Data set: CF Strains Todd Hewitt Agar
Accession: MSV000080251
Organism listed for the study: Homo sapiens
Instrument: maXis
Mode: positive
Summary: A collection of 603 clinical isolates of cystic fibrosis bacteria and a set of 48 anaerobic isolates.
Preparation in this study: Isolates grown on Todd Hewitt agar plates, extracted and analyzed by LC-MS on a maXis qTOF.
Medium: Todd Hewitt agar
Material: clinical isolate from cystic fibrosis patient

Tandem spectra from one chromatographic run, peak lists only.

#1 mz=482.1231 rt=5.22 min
mass/charge INTENSITY
57.0479 15
139.0098 18
190.0341 56
191.0341 31
249.0701 16
295.0570 100
296.0560 30
335.2538 15
365.1080 17
404.1654 15

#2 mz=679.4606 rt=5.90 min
mass/charge INTENSITY
151.0126 13
164.9467 15
199.1449 12
277.0104 13
289.1375 14
335.2005 13
391.2021 12
424.8250 12
530.9087 12
679.4565 100

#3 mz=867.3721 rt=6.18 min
mass/charge INTENSITY
437.1990 6
438.1937 3
453.1664 100
453.2271 4
454.1718 29
455.1653 17

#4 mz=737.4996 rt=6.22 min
mass/charge INTENSITY
116.8792 14
197.0156 12
200.1419 12
228.9830 12
272.1645 13
342.9628 11
437.1927 47
438.1890 17
562.3054 12
737.5021 100

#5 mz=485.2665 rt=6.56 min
mass/charge INTENSITY
72.9170 11
120.9656 37
135.1187 12
164.0070 51
325.2724 79
326.2778 15
347.2546 21
413.4306 10
445.2311 100
446.2363 21

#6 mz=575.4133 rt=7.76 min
mass/charge INTENSITY
172.0298 10
277.2159 12
336.9924 10
408.8068 9
450.9765 9
482.1029 14
491.0440 11
515.5535 9
557.2314 10
575.4072 100

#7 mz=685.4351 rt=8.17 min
mass/charge INTENSITY
99.9898 12
158.0203 13
184.8837 12
329.9496 11
336.9813 12
338.2232 11
362.1020 11
451.1536 10
577.5351 11
685.4364 100

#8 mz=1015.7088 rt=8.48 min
mass/charge INTENSITY
250.7860 11
353.2730 16
409.9086 11
437.2022 11
584.0217 12
685.4333 100
685.5279 22
686.4348 34
687.4402 23
696.9394 12

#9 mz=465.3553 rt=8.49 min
mass/charge INTENSITY
84.0819 11
85.0618 13
247.2444 14
285.2366 11
353.2300 11
353.7528 14
368.3488 26
462.3486 12
463.4093 12
465.3549 100

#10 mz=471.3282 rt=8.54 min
mass/charge INTENSITY
102.0895 38
176.0690 14
251.0458 26
353.2691 15
363.1732 36
368.3538 21
388.2824 15
465.3517 63
468.3461 14
471.3292 100

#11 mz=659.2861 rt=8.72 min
mass/charge INTENSITY
128.9513 15
151.0371 14
208.9929 13
439.2050 16
483.0546 17
495.2638 26
547.1362 14
551.3278 43
607.3926 30
659.2863 100

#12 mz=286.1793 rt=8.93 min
mass/charge INTENSITY
101.9012 13
146.0604 23
147.0255 14
147.0643 22
175.0624 79
186.0567 100
187.0515 14
188.0697 30
200.0677 14
286.1788 15

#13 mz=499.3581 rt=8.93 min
mass/charge INTENSITY
114.0234 13
182.8887 12
184.8904 14
220.1624 11
243.1198 10
299.0269 10
389.4111 11
442.3297 12
480.6891 11
499.3568 100

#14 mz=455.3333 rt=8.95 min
mass/charge INTENSITY
185.0080 10
188.8949 10
209.0274 8
325.2362 8
330.9326 11
406.9478 11
409.8403 13
411.2621 9
419.3158 11
455.3322 100

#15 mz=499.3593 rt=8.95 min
mass/charge INTENSITY
151.1520 11
158.9563 12
269.9915 11
290.7354 13
311.9554 12
359.2064 11
384.9053 13
441.2185 11
497.2881 13
499.3588 100

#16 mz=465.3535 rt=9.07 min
mass/charge INTENSITY
185.8973 10
191.9700 12
202.1635 11
225.0622 11
233.2290 10
316.8371 11
353.2327 15
368.3589 10
435.1260 10
465.3533 100

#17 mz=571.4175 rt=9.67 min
mass/charge INTENSITY
116.0232 12
123.0824 13
317.0210 17
371.1723 11
413.2758 12
544.7296 14
568.3982 14
568.5641 11
568.6352 11
571.4147 100

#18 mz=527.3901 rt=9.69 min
mass/charge INTENSITY
83.9213 7
188.9573 8
219.1720 7
282.8169 8
341.1865 7
379.9283 7
420.1945 9
443.1069 8
446.0284 7
527.3905 100

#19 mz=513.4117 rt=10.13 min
mass/charge INTENSITY
181.9460 13
184.8928 10
241.9925 11
318.7859 14
322.8915 12
363.8208 14
408.7697 12
457.2791 13
469.3011 11
513.4114 100

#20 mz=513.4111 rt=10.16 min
mass/charge INTENSITY
184.8960 14
216.8621 13
242.2802 12
275.2328 13
343.1173 12
357.8168 11
363.2220 16
469.3888 11
511.3454 15
513.4117 100

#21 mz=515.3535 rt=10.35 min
mass/charge INTENSITY
161.0181 17
166.0489 18
274.8045 18
284.9811 17
371.2298 18
379.1272 20
430.3414 18
469.3188 18
513.4130 27
515.3513 100

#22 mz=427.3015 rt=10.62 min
mass/charge INTENSITY
132.0010 14
141.9740 17
176.0606 15
184.8934 15
189.0288 14
228.1177 13
349.3954 15
425.2980 16
425.3532 28
427.3047 100

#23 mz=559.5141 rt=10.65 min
mass/charge INTENSITY
90.9708 2
109.1035 2
120.0224 2
226.9501 2
310.9049 2
351.0044 2
390.1394 2
447.4012 2
557.8901 2
559.5134 100

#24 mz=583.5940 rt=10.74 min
mass/charge INTENSITY
65.0635 12
176.0604 19
218.9340 13
281.2928 16
282.2796 100
283.2829 29
299.3048 48
300.3027 27
341.2421 12
486.5032 13

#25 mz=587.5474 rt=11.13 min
mass/charge INTENSITY
80.9578 4
117.0878 7
158.9740 5
184.8880 4
232.9590 4
282.8207 4
451.0013 5
487.3281 4
545.3542 4
587.5465 100

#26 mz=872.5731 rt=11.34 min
mass/charge INTENSITY
157.1189 21
200.1223 39
244.1678 20
258.1588 31
259.1715 19
316.2018 19
418.7933 22
430.9123 22
870.5986 28
872.5649 100

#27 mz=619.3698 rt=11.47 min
mass/charge INTENSITY
177.0761 16
244.0448 16
573.3704 16
588.3735 18
615.5836 20
616.5794 46
617.4072 19
617.4438 20
617.5090 14
619.3646 100

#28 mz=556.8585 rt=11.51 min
mass/charge INTENSITY
87.0589 28
158.9665 30
196.1432 26
216.9273 47
218.9134 27
226.9490 100
336.9554 27
418.9979 33
553.3470 31
555.2566 27

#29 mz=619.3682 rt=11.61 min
mass/charge INTENSITY
176.0422 19
176.0672 18
226.9505 27
264.9555 18
363.2834 19
573.3644 34
606.1494 19
616.5682 25
617.3910 27
619.3741 100

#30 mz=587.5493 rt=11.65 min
mass/charge INTENSITY
158.0656 7
158.9647 11
176.0372 6
216.9237 18
218.9199 7
226.9478 7
247.1729 7
252.8749 13
352.7968 7
587.5499 100
